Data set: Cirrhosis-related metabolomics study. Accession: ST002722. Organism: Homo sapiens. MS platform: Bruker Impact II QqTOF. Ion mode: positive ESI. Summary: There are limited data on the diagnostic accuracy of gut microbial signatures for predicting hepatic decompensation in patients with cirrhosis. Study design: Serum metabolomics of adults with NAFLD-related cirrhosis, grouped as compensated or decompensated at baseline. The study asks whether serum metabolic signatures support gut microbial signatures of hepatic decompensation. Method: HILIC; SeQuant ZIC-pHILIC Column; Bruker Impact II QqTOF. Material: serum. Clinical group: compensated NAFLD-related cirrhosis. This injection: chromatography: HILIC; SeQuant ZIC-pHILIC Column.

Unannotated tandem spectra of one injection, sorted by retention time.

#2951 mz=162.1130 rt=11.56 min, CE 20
<pre>
162.113|100.00
</pre>

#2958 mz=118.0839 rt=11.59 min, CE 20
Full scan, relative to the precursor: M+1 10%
<pre>
118.087|100.00
</pre>

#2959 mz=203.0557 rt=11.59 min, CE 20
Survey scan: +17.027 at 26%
<pre>
101.009|100.00
</pre>

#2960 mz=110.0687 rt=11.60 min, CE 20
<pre>
82.052|100.00
</pre>

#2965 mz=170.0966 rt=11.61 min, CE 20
<pre>
83.061|27.78
96.069|34.64
124.086|100.00
</pre>

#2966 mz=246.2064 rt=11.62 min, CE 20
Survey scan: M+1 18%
<pre>
88.076|33.59
246.207|100.00
</pre>

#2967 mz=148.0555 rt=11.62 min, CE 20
<pre>
84.044|100.00
102.055|32.64
</pre>

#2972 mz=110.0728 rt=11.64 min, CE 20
<pre>
82.052|100.00
</pre>

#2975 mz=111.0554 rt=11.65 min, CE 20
<pre>
82.052|100.00
</pre>

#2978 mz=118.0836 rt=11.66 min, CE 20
<pre>
118.087|100.00
</pre>

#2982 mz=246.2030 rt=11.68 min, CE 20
<pre>
81.071|31.23
88.076|30.74
246.207|100.00
</pre>

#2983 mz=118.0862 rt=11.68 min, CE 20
<pre>
118.086|100.00
</pre>

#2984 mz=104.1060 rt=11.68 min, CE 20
<pre>
104.108|100.00
</pre>

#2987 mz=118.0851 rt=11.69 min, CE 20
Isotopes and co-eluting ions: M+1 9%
<pre>
118.087|100.00
</pre>

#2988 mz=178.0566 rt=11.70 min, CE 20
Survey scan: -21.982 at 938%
<pre>
118.085|100.00
</pre>

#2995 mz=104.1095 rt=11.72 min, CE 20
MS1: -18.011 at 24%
<pre>
104.107|100.00
</pre>

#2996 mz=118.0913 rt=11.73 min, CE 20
<pre>
118.086|100.00
</pre>

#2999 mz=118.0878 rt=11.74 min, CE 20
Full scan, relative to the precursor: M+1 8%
<pre>
118.086|100.00
</pre>

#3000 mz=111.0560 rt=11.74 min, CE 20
<pre>
82.053|100.00
</pre>

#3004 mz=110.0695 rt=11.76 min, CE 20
<pre>
82.053|92.97
83.061|100.00
</pre>

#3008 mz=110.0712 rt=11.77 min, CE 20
<pre>
82.052|100.00
</pre>

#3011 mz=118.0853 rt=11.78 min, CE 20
<pre>
118.086|100.00
</pre>

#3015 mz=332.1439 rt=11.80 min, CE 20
<pre>
332.142|100.00
</pre>

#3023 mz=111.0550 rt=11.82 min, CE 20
<pre>
82.053|100.00
</pre>

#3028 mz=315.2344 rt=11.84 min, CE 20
<pre>
315.231|100.00
</pre>

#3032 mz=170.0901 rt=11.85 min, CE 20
<pre>
109.076|27.71
124.087|100.00
</pre>

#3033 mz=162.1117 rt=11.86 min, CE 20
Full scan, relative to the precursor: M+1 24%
<pre>
162.111|100.00
</pre>

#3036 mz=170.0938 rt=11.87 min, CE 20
<pre>
124.087|100.00
</pre>

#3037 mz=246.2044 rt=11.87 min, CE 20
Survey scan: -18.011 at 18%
<pre>
88.076|30.30
246.207|100.00
</pre>

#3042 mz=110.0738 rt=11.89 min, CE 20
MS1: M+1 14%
<pre>
82.052|100.00
83.060|83.79
110.071|79.59
</pre>
